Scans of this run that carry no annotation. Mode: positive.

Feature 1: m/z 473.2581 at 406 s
m/z,rel. int.
456.230,284
455.220,999
454.234,268
438.254,149
437.237,443
420.245,160
419.210,540
402.130,135
401.309,153
391.148,126
331.115,127
317.149,143
309.159,147
297.137,183
281.130,147
279.118,136
247.136,135
243.113,142
213.104,288
189.058,317
187.053,128
171.033,183

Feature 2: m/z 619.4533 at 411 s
m/z,rel. int.
603.096,48
601.993,135
601.033,626
585.024,92
583.991,352
583.041,999
565.065,43
556.058,108
555.072,226
545.021,47
541.071,62

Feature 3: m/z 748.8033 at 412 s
m/z,rel. int.
747.064,43
730.344,57
729.262,84
689.477,41
689.320,87
688.339,191
604.307,47
603.361,359
602.340,999
528.218,70
527.221,210
497.241,118
457.299,80
380.296,42

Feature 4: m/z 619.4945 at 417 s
m/z,rel. int.
603.085,361
602.046,134
601.030,490
585.036,101
584.022,333
583.046,999
556.070,82
555.075,239
541.028,49

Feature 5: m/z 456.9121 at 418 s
m/z,rel. int.
440.248,169
439.232,999
438.241,314
437.239,908
422.260,92
421.228,485
420.251,87
419.217,311
410.249,71
409.210,80
404.252,94
403.281,324
401.213,101
361.190,77
351.146,73
339.201,85
333.183,76
331.192,76
307.151,78
281.132,107
255.128,155
225.081,72

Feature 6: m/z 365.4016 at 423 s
m/z,rel. int.
348.188,153
347.174,999
330.184,170
329.173,703
311.167,260
301.137,59
275.213,60
259.168,54
204.017,125
203.092,865
175.156,159
157.076,42
127.167,50

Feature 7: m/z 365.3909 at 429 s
m/z,rel. int.
347.157,183
329.166,46
286.055,168
285.047,999
233.147,83

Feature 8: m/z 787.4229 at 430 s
m/z,rel. int.
770.189,561
769.211,953
768.339,329
768.069,685
767.337,412
767.140,999
766.692,215
751.411,213
749.372,395
708.175,336
707.192,716
706.090,488
705.280,399
703.144,237
690.106,254
689.259,271
668.900,226
601.072,256
423.307,273
422.299,435
421.209,838
405.223,427

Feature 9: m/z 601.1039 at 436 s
m/z,rel. int.
585.008,134
584.032,343
583.033,999
582.186,50
581.169,96
567.052,60
566.078,172
565.028,232
556.052,51
555.072,125
537.053,87
527.021,121
309.037,40
291.102,47
285.035,84

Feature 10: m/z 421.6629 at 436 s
m/z,rel. int.
405.208,224
404.234,300
403.201,999
402.141,135
393.307,192
385.266,160
377.203,129
351.158,299
333.142,251
323.175,124
305.197,141
281.112,192
271.118,143
265.108,122
263.106,116
253.119,135
243.076,445
242.121,139
241.097,472
225.139,141
223.108,126
185.144,136

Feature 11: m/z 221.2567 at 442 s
m/z,rel. int.
203.053,103
188.079,102
185.075,101
183.081,592
175.072,69
165.052,999
147.134,156
137.101,327
125.049,106
123.128,216

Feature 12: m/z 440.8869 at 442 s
m/z,rel. int.
424.250,188
423.245,999
422.173,53
421.221,250
406.249,70
405.247,330
403.269,62
379.299,47
371.122,45
353.169,189
339.160,47
335.177,111
317.134,52
311.189,48
307.173,43
301.132,61
297.135,59
283.139,97
281.120,60
263.139,43
247.121,60

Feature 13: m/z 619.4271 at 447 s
m/z,rel. int.
602.067,51
601.029,210
585.043,72
584.003,375
583.022,999
573.042,42
565.023,78
556.060,106
555.080,264
545.105,57

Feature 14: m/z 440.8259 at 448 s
m/z,rel. int.
423.229,355
422.240,286
421.226,999
405.227,185
404.185,202
403.233,579
393.209,148
375.238,89
351.210,105
335.224,86
323.169,105
307.185,103
305.121,222
291.141,94
289.100,91
283.146,120
281.174,100
265.129,332
263.168,113
245.111,185
199.049,92
177.178,115

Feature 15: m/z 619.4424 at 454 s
m/z,rel. int.
603.108,43
602.028,72
601.045,258
585.034,62
584.018,336
583.042,999
573.038,42
565.021,81
556.078,110
555.060,210
545.055,105
541.063,111

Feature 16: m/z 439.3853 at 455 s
m/z,rel. int.
423.211,158
422.245,249
421.239,999
420.219,247
411.212,62
404.295,111
403.212,214
402.205,106
393.252,82
390.221,60
369.123,128
363.238,82
339.163,60
333.182,88
325.151,70
323.126,84
307.118,58
305.165,59
299.124,91
283.149,86
282.100,66
259.035,57

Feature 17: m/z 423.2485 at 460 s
m/z,rel. int.
406.276,270
405.256,999
404.275,70
403.231,261
388.304,57
387.211,155
377.259,63
353.128,51
351.105,56
335.184,127
333.175,56
325.150,61
323.169,101
317.138,67
291.151,118
279.132,54
265.135,59
263.099,48
253.159,56
243.113,64
227.115,115
199.071,134

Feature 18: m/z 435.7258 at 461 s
m/z,rel. int.
419.221,999
418.222,181
417.157,605
401.228,397
399.174,132
391.210,205
367.148,141
365.163,95
357.138,79
349.114,186
347.168,109
339.156,86
337.152,225
336.119,87
335.060,99
321.151,148
319.119,98
295.087,77
279.075,80
277.065,75
243.103,99
239.082,79

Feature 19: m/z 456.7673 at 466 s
m/z,rel. int.
440.142,89
439.210,658
438.186,237
437.240,999
422.241,115
421.222,749
419.240,294
403.250,482
385.268,108
375.283,147
321.139,112
289.129,144
269.142,92
263.152,140
245.094,122
237.086,98
227.137,98
225.127,127
215.172,89
213.128,92
203.118,105
165.185,102

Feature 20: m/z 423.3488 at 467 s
m/z,rel. int.
406.219,213
405.254,999
404.217,261
403.225,485
395.243,99
387.216,121
385.226,107
363.230,155
353.204,237
351.162,151
347.178,107
339.129,112
335.171,284
323.135,149
307.136,217
303.152,111
283.191,175
281.168,264
265.184,114
255.152,102
237.122,111
225.102,98

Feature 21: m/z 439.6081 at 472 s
m/z,rel. int.
423.227,274
422.230,362
421.217,999
420.291,87
411.255,58
405.261,102
404.238,85
403.239,284
393.243,77
369.153,76
363.281,52
351.123,145
342.219,65
341.146,291
333.176,72
323.197,256
307.116,94
305.129,85
299.125,193
297.147,54
283.125,63
255.114,52

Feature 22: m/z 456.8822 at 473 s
m/z,rel. int.
440.250,252
439.222,999
438.210,249
437.219,975
422.265,114
421.227,518
420.240,102
419.229,263
403.233,210
401.201,109
339.143,76
323.145,100
305.176,89
299.139,75
281.139,102
279.130,94
253.063,89
239.128,80
237.084,85
231.149,100
213.095,78
165.140,250

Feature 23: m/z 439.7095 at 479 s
m/z,rel. int.
423.233,452
422.222,308
421.243,999
420.259,74
405.241,213
403.231,143
395.207,54
393.233,211
377.219,131
369.160,53
351.164,64
335.164,123
333.193,119
323.241,59
309.138,52
307.136,69
297.172,74
295.144,74
289.184,52
281.056,50
269.129,50
191.155,188

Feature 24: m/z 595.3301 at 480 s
m/z,rel. int.
579.087,191
578.127,452
577.116,999
576.126,184
564.136,115
563.143,298
559.144,398
558.183,116
511.250,85
455.114,210
437.160,127
428.051,101
427.139,324
411.130,86
409.128,105
399.073,115
381.138,181
368.075,87
345.072,85
317.160,84
287.128,84
257.009,112

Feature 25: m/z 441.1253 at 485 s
m/z,rel. int.
424.332,144
423.235,915
422.192,308
421.216,999
406.298,86
405.277,378
404.256,93
403.230,267
395.200,76
393.311,118
387.239,74
369.154,66
353.158,70
341.148,73
335.175,74
325.219,98
323.203,59
307.163,103
291.142,113
257.144,86
255.151,72
243.149,97

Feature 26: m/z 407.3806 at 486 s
m/z,rel. int.
390.205,270
389.214,578
388.224,53
371.253,45
349.204,46
338.176,45
337.172,124
323.162,44
319.094,135
305.117,84
294.142,176
293.144,999
291.090,46
283.136,43
281.196,85
263.143,91
229.191,61
223.107,48
213.134,90
199.091,56

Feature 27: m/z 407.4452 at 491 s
m/z,rel. int.
390.156,121
389.216,999
388.180,378
348.172,124
337.119,175
336.234,108
335.164,60
333.181,71
319.166,209
318.208,112
317.203,59
307.127,99
305.187,69
293.151,720
291.189,100
283.090,91
282.093,62
267.218,65
237.052,66
229.098,58
199.136,141
195.189,76

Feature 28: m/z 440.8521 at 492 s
m/z,rel. int.
424.227,119
423.227,439
422.200,262
421.215,842
406.222,185
405.239,999
403.228,339
387.211,185
341.188,132
335.132,248
333.188,120
324.152,184
323.178,688
317.160,111
307.157,105
299.182,104
291.142,171
281.162,117
265.191,185
199.137,160
187.104,94
171.104,112

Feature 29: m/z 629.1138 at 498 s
m/z,rel. int.
613.100,133
612.098,234
611.158,514
610.296,166
610.017,254
609.210,250
597.043,167
596.100,999
592.975,212
585.157,74
569.016,82
513.046,199
495.078,74
489.046,130
472.030,175
471.053,335
423.199,78
349.046,129
338.948,109
320.993,102
311.084,80
303.022,137

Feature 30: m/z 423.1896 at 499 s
m/z,rel. int.
406.185,152
405.234,999
404.241,109
403.174,385
379.212,100
365.215,142
353.195,352
351.136,157
345.205,86
335.179,380
325.208,281
323.171,298
322.148,127
321.229,135
310.205,85
309.214,277
307.180,229
299.145,366
295.121,123
283.262,135
281.122,92
265.135,96

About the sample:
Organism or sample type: Fungi
MS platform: amaZon X
Preparation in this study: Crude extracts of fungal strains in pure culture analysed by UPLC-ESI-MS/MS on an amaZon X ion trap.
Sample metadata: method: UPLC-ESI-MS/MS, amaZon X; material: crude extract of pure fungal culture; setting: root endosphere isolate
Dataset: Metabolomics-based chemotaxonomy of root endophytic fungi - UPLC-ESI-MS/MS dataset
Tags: Endophytes, Fungi
MassIVE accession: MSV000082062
